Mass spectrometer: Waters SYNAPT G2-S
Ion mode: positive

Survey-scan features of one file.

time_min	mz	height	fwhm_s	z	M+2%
5.29	277.103	2.5e2	10	-	-
5.29	140.067	1.6e2	9	-	-
5.29	134.941	1.4e2	11	-	-
5.29	309.933	1.3e2	7	-	-
5.29	130.064	1.1e2	6	-	-
5.30	161.011	2.0e2	12	-	-
5.30	347.817	1.4e2	5	-	-
5.30	115.965	1.4e2	10	-	-
5.30	170.977	1.1e2	8	-	-
5.30	111.092	1.1e2	4	-	-
5.31	124.956	2.2e2	6	-	-
5.31	219.896	9.5e1	5	-	-
5.31	168.954	8.9e1	5	-	-
5.31	317.049	8.9e1	5	-	-
5.33	136.930	4.2e2	4	-	-
5.33	214.915	3.6e2	7	-	-
5.33	172.977	2.5e2	5	-	-
5.33	409.020	1.4e2	9	-	-
5.34	183.111	2.3e2	9	-	-
5.34	118.087	1.7e2	2	-	-
5.34	154.982	1.2e2	6	-	-
5.34	115.007	8.9e1	5	-	-
5.35	138.991	2.4e2	4	-	-
5.35	156.076	1.3e2	4	-	-
5.36	230.888	3.4e2	5	-	-
5.36	166.958	2.2e2	12	-	-
5.36	98.984	1.9e2	3	-	-
5.36	187.090	8.6e1	6	-	-
5.37	156.042	3.3e2	4	-	-
5.37	307.858	1.7e2	10	-	-
5.37	223.904	1.4e2	2	-	-
5.37	321.148	1.3e2	6	-	-
5.37	177.126	1.1e2	5	-	-
5.37	237.935	9.2e1	3	-	-
5.38	219.053	3.8e2	13	-	-
5.38	239.148	3.3e2	13	-	-
5.38	190.931	3.3e2	3	-	-
5.38	142.965	3.3e2	17	-	-
5.38	218.927	2.6e2	2	-	-
5.38	261.905	1.4e2	2	-	-
5.39	192.946	4.0e2	12	-	-
5.39	182.189	1.4e2	5	-	-
5.39	191.940	4.1e2	4	-	-
5.39	193.930	3.2e2	3	-	-
5.39	199.092	1.6e2	6	-	-
5.39	109.968	1.2e2	3	-	-
5.39	229.137	7.7e1	8	-	-
5.40	184.884	3.9e2	3	-	-
5.40	133.086	1.8e2	7	-	-
5.40	139.962	1.7e2	7	-	-
5.40	428.034	1.7e2	7	-	-
5.40	138.988	1.1e2	3	-	-
5.40	181.107	1.0e2	11	-	-
5.41	173.078	4.0e2	6	-	-
5.41	144.080	3.8e2	3	-	-
5.41	131.930	1.8e2	8	-	-
5.41	197.127	1.6e2	6	-	-
5.42	182.961	4.8e2	5	-	-
5.42	158.961	2.5e2	9	-	-
5.42	145.035	1.8e2	12	-	-
5.42	89.060	1.2e2	9	-	-
5.42	174.127	6.9e1	7	-	-
5.43	213.889	2.6e2	3	-	-
5.43	214.919	2.6e2	7	-	-
5.43	258.885	1.9e2	12	-	-
5.43	194.938	1.5e2	13	-	-
5.43	163.038	1.3e2	3	-	-
5.44	114.090	2.4e2	7	-	-
5.44	98.972	1.8e2	3	-	-
5.44	138.972	1.8e2	5	-	-
5.44	140.068	1.1e2	5	-	-
5.45	125.986	2.6e2	9	-	-
5.45	114.965	2.0e2	7	-	-
5.45	413.260	1.7e2	8	-	-
5.45	170.976	1.4e2	7	-	-
5.45	179.917	9.9e1	4	-	-
5.48	218.865	1.9e2	9	-	-
5.48	247.893	1.5e2	5	-	-
5.48	144.981	1.4e2	15	-	-
5.49	111.968	2.6e2	11	-	-
5.49	199.178	6.2e1	6	-	-
5.50	261.131	4.4e2	6	-	-
5.50	140.960	1.4e2	6	-	-
5.50	141.002	1.2e2	9	-	-
5.50	92.966	1.1e2	3	-	-
5.50	185.891	1.0e2	5	-	-
5.50	149.023	1.8e2	7	-	-
5.50	98.971	1.2e2	3	-	-
5.51	262.857	2.0e2	4	-	-
5.51	70.942	1.9e2	10	-	-
5.51	138.988	1.7e2	7	-	-
5.51	222.959	1.7e2	19	-	-
5.51	207.986	9.6e1	5	-	-
5.52	331.843	1.1e2	6	-	-
5.53	187.125	1.2e2	4	-	-
5.53	115.965	9.8e1	3	-	-
5.54	141.982	3.1e2	15	-	-
5.54	177.957	1.9e2	4	-	-
5.54	223.905	1.8e2	11	-	-
5.54	161.096	1.3e2	8	-	-
5.55	181.933	4.2e2	2	-	-
5.55	309.936	2.5e2	3	-	-
5.55	135.991	2.0e2	9	-	-
5.55	231.119	1.9e2	3	-	-
5.55	411.520	1.6e2	6	-	-
5.55	125.971	1.5e2	5	-	-
5.56	152.056	2.4e2	2	-	-
5.56	136.063	2.4e2	4	-	-
5.56	177.126	9.5e1	3	-	-
5.56	219.055	3.2e2	5	-	-
5.56	161.012	2.2e2	6	-	-
5.56	239.149	2.0e2	10	-	-
5.57	192.948	4.4e2	15	-	-
5.57	219.896	1.7e2	6	-	-
5.57	392.816	1.5e2	12	-	-
5.58	190.932	4.6e2	14	-	-
5.58	181.932	4.1e2	2	-	-
5.58	230.892	2.5e2	4	-	-
5.58	225.108	2.1e2	9	-	-
5.58	429.236	1.6e2	10	-	-
5.58	170.093	1.2e2	6	-	-
5.59	142.966	4.0e2	6	-	-
5.59	209.927	3.9e2	3	1	-
5.59	236.938	2.2e2	10	-	-
5.59	100.932	1.4e2	5	-	-
5.59	184.991	1.0e2	7	-	-
5.59	277.880	1.0e2	5	-	-
5.60	214.915	3.0e2	7	-	-
5.60	184.884	2.9e2	5	-	-
5.60	279.864	2.3e2	10	-	-
5.60	262.854	1.5e2	5	-	-
5.60	156.888	7.6e1	3	-	-
5.61	268.908	3.8e2	3	-	-
5.61	688.148	1.7e2	4	-	-
5.61	98.971	1.4e2	5	-	-
5.61	195.118	1.0e2	7	-	-
5.61	303.879	1.0e2	6	-	-
5.61	211.095	8.4e1	5	-	-
5.61	86.018	7.2e1	4	-	-
5.63	247.891	1.9e2	5	-	-
5.63	136.922	1.4e2	5	-	-
5.63	173.869	1.1e2	8	-	-
5.64	102.013	3.2e2	6	-	-
5.64	101.939	2.3e2	5	-	-
5.64	124.955	2.2e2	9	-	-
5.64	166.958	1.7e2	7	-	-
5.65	194.938	1.6e2	10	-	-
5.65	118.086	1.2e2	18	-	-
5.65	115.006	1.0e2	6	-	-
5.66	131.929	3.7e2	5	-	-
5.66	141.983	3.4e2	9	-	-
5.66	218.927	3.2e2	5	-	-
5.66	114.972	2.8e2	7	-	-
5.66	112.967	1.9e2	5	-	-
5.66	92.966	1.6e2	8	-	-
5.66	140.069	1.5e2	10	-	-
5.66	154.981	1.2e2	7	-	-
5.66	163.038	9.4e1	5	-	-
5.69	172.977	2.2e2	12	-	-
5.69	283.174	1.9e2	8	-	-
5.69	234.930	1.8e2	7	-	-
5.70	117.934	2.3e2	14	-	-
5.70	152.055	1.5e2	14	-	-
5.70	259.890	1.2e2	6	-	-
5.70	290.858	9.8e1	6	-	-
5.71	140.962	1.7e2	12	-	-
5.71	392.813	1.4e2	12	-	-
5.71	136.061	3.8e2	15	-	-
5.71	142.966	3.7e2	5	-	-
5.71	241.884	2.7e2	8	-	-
5.71	208.943	2.1e2	8	-	-
5.71	139.963	1.2e2	8	-	-
5.71	317.047	1.0e2	4	-	-
5.71	245.892	1.0e2	5	-	-
5.72	301.074	2.5e2	22	-	-
5.72	138.987	1.9e2	3	-	-
5.72	161.011	1.8e2	14	-	-
5.72	242.889	1.3e2	8	-	-
5.72	283.170	1.2e2	9	-	-
5.72	161.096	1.1e2	9	-	-
5.73	114.970	3.6e2	4	-	-
5.73	171.149	2.5e2	11	-	-
5.73	199.182	2.0e2	9	-	-
5.73	97.961	1.9e2	7	-	-
5.73	132.003	1.1e2	4	-	-
5.73	202.897	8.6e1	4	-	-
5.74	236.936	2.2e2	8	-	-
5.74	262.857	2.2e2	5	-	-
5.74	115.964	1.2e2	16	-	-
5.74	109.969	1.2e2	21	-	-
5.75	279.862	2.1e2	15	-	-
5.75	258.885	1.6e2	11	-	-
5.75	213.889	1.5e2	10	-	-
5.75	218.865	1.4e2	6	-	-
5.76	94.965	3.4e2	4	-	-
5.76	307.859	2.2e2	7	-	-
5.76	138.964	1.6e2	9	-	-
5.76	411.016	1.4e2	8	-	-
5.76	291.863	9.5e1	5	-	-
5.77	102.014	2.1e2	3	-	-
5.77	170.095	1.4e2	6	-	-
5.77	113.940	1.1e2	4	-	-
5.77	158.003	1.1e2	5	-	-
5.78	127.979	2.1e2	4	-	-
5.78	197.129	1.7e2	8	-	-
5.78	624.632	1.6e2	4	-	-
5.79	201.888	3.0e2	4	-	-
5.79	105.033	7.9e1	6	-	-
5.79	190.932	4.2e2	10	-	-
5.79	214.918	3.5e2	9	-	-
5.79	70.942	1.1e2	11	-	-
5.80	268.906	2.2e2	8	-	-
5.80	428.037	1.1e2	5	-	-
5.81	183.111	2.8e2	14	-	-
5.81	283.173	2.5e2	4	-	-
5.81	118.087	1.9e2	10	-	-
5.81	158.962	1.6e2	9	-	-
5.82	231.116	2.1e2	10	-	-
5.82	138.990	2.0e2	8	-	-
5.82	222.958	1.4e2	10	-	-
5.82	90.976	8.9e1	12	-	-
5.82	110.008	8.4e1	4	-	-
5.83	231.121	2.9e2	7	-	-
5.83	218.926	2.9e2	18	-	-
5.83	247.889	1.9e2	9	-	-
5.83	143.958	1.3e2	5	-	-
5.85	116.976	2.2e2	13	-	-
5.85	218.867	1.9e2	14	-	-
5.85	98.984	1.6e2	7	-	-
5.85	152.058	1.6e2	11	-	-
5.85	250.955	1.2e2	6	-	-
5.85	168.953	8.6e1	6	-	-
5.85	275.047	7.7e1	5	-	-
5.86	209.928	4.1e2	16	-	-
5.86	114.091	3.2e2	13	-	-
5.86	172.975	2.6e2	10	-	-
5.86	429.236	1.3e2	10	-	-
5.86	256.890	8.0e1	7	-	-
5.89	141.935	1.1e2	7	-	-
5.90	305.159	1.8e2	6	-	-
5.90	201.109	1.4e2	9	-	-
5.90	141.003	1.0e2	7	-	-
5.91	268.909	3.6e2	29	-	-
5.91	192.945	3.4e2	6	-	-
5.91	307.856	1.8e2	9	-	-
5.91	109.969	1.2e2	7	-	-
5.91	136.921	1.1e2	6	-	-
5.92	89.939	3.8e2	9	-	-
5.92	179.916	2.4e2	10	-	-
5.92	258.884	2.1e2	8	-	-
5.92	413.263	2.0e2	10	-	-
5.92	98.972	9.7e1	7	-	-
5.93	97.961	2.6e2	3	-	-
5.93	218.930	1.3e2	7	-	-
5.95	262.857	1.8e2	14	-	-
5.95	196.001	1.3e2	5	-	-
5.95	140.959	1.1e2	10	-	-
5.95	101.939	1.6e2	19	-	-
5.95	93.974	1.1e2	7	-	-
5.95	170.095	9.1e1	6	-	-
5.96	348.068	1.8e2	4	-	-
5.97	327.196	3.1e2	5	-	-
5.97	183.114	1.8e2	8	-	-
5.98	170.977	2.0e2	9	-	-
5.98	117.934	1.5e2	5	-	-
5.98	138.972	1.2e2	4	-	-
5.99	114.964	2.0e2	9	-	-
6.00	349.181	3.9e2	6	-	-
6.00	144.981	2.3e2	8	-	-
6.00	103.956	2.1e2	8	-	-
6.00	247.893	1.6e2	15	-	-
6.00	281.096	1.3e2	5	-	-
6.00	258.889	1.3e2	2	-	-
6.00	163.038	1.1e2	12	-	-
6.00	124.964	9.3e1	4	-	-
6.01	152.056	3.0e2	2	-	-
6.01	140.993	3.0e2	5	-	-
6.01	177.126	2.5e2	5	-	-
6.01	197.127	2.0e2	6	-	-
6.02	201.886	3.0e2	15	-	-
6.02	135.992	2.0e2	5	-	-
6.02	156.889	1.4e2	4	-	-
6.02	90.976	1.2e2	9	-	-
6.03	327.201	4.0e2	8	-	-
6.03	183.112	3.8e2	5	-	-
6.03	236.937	2.3e2	4	-	-
6.03	192.941	2.0e2	3	-	-
6.03	145.035	1.9e2	5	-	-
6.03	174.185	1.2e2	4	-	-
6.03	55.934	1.0e2	8	-	-
6.03	279.864	2.5e2	14	-	-
6.03	301.075	2.3e2	7	-	-
6.03	213.890	1.4e2	6	-	-
6.04	411.018	2.0e2	6	-	-
6.04	348.067	1.5e2	5	-	-
6.05	181.933	3.5e2	8	-	-
6.05	392.812	1.3e2	14	-	-
6.06	214.915	3.3e2	14	-	-
6.06	245.894	1.6e2	10	-	-
6.06	98.970	1.3e2	20	-	-
6.06	118.086	1.1e2	10	-	-
6.07	130.008	1.6e2	7	-	-
6.07	171.100	1.4e2	7	-	-
6.07	223.092	6.4e1	4	-	-
6.10	171.151	2.7e2	8	-	-
6.10	124.956	1.9e2	8	-	-
6.10	229.140	1.6e2	5	-	-
6.11	125.988	2.6e2	6	-	-
6.12	158.961	2.7e2	9	-	-
6.12	138.991	2.0e2	6	-	-
6.12	290.857	1.7e2	10	-	-
6.12	161.094	1.6e2	6	-	-
6.12	409.021	1.6e2	6	-	-
6.12	112.967	1.5e2	8	-	-
6.12	189.935	1.4e2	4	-	-
6.12	347.816	1.0e2	3	-	-
6.13	174.184	3.3e2	17	-	-
6.13	258.885	2.2e2	13	-	-
6.14	218.927	2.8e2	7	-	-
6.14	166.957	1.5e2	15	-	-
6.14	197.131	1.4e2	6	-	-
6.14	138.963	1.2e2	4	-	-
6.14	250.954	1.2e2	5	-	-
6.14	225.110	6.8e1	3	-	-
6.15	192.938	2.3e2	8	-	-
6.15	131.929	1.6e2	8	-	-
6.15	178.121	1.2e2	9	-	-
6.16	275.885	2.6e2	4	-	-
6.16	114.966	2.0e2	4	-	-
6.16	217.858	1.8e2	9	-	-
6.16	170.098	1.5e2	3	-	-
6.16	140.997	1.5e2	7	-	-
6.16	109.969	1.4e2	4	-	-
6.16	357.839	8.8e1	10	-	-
6.16	141.983	4.1e2	18	-	-
6.16	149.023	2.3e2	9	-	-
6.16	177.112	1.6e2	5	-	-
6.16	215.088	1.2e2	8	-	-
6.16	153.910	1.1e2	9	-	-
6.17	137.964	2.4e2	4	-	-
6.17	142.962	1.6e2	4	-	-
6.18	217.102	4.2e2	4	-	-
6.18	194.117	3.3e2	11	-	-
6.18	111.968	2.6e2	5	-	-
6.18	171.148	2.5e2	9	-	-
6.18	143.959	2.4e2	10	-	-
6.18	167.917	2.3e2	5	-	-
6.18	371.038	1.5e2	5	-	-
6.19	172.975	3.7e2	13	-	-
6.19	214.918	3.2e2	6	-	-
6.19	411.019	1.7e2	5	-	-
6.19	262.859	1.4e2	9	-	-
6.19	392.812	1.4e2	6	-	-
6.19	428.035	1.3e2	5	-	-
6.20	97.961	2.3e2	13	-	-
6.20	170.977	1.7e2	4	-	-
6.20	92.967	1.4e2	6	-	-
6.20	150.127	1.2e2	3	-	-
6.20	207.986	1.2e2	5	-	-
6.21	231.118	4.0e2	30	-	-
6.21	241.880	2.0e2	10	-	-
6.22	181.931	4.5e2	14	-	-
6.22	301.072	1.9e2	14	-	-
6.22	161.095	1.2e2	14	-	-
6.22	508.629	1.1e2	3	-	-
6.23	307.857	2.2e2	22	-	-
6.23	158.960	2.2e2	9	-	-
6.23	213.888	1.6e2	15	-	-
6.23	220.934	1.3e2	3	-	-
6.23	348.066	1.2e2	15	-	-
6.24	268.909	4.3e2	17	-	-
6.24	245.134	1.9e2	21	-	-
6.25	191.936	2.2e2	6	-	-
6.25	138.972	2.1e2	5	-	-
6.25	231.123	1.6e2	12	-	-
6.25	222.958	1.5e2	24	-	-
6.25	152.056	1.3e2	15	-	-
6.25	139.966	8.8e1	7	-	-
6.25	179.917	1.7e2	9	-	-
6.25	269.876	1.4e2	10	-	-
6.25	187.126	1.1e2	3	-	-
6.25	303.886	1.1e2	7	-	-
6.26	261.130	3.3e2	4	-	-
6.26	219.054	3.0e2	6	-	-
6.26	195.121	1.2e2	7	-	-
6.27	114.966	2.0e2	8	-	-
6.27	429.240	1.8e2	12	-	-
6.27	98.984	1.5e2	9	-	-
6.27	101.963	1.4e2	11	-	-
6.27	88.004	1.2e2	8	-	-
6.27	173.046	9.3e1	14	-	-
6.32	89.939	3.5e2	12	-	-
6.33	257.097	2.8e2	10	-	-
6.33	197.129	1.6e2	9	-	-
6.33	102.954	1.3e2	14	-	-
6.34	230.890	2.5e2	25	-	-
6.34	279.861	2.0e2	7	-	-
6.34	140.968	1.7e2	6	-	-
6.36	182.961	3.1e2	12	-	-
6.36	124.955	2.7e2	9	-	-
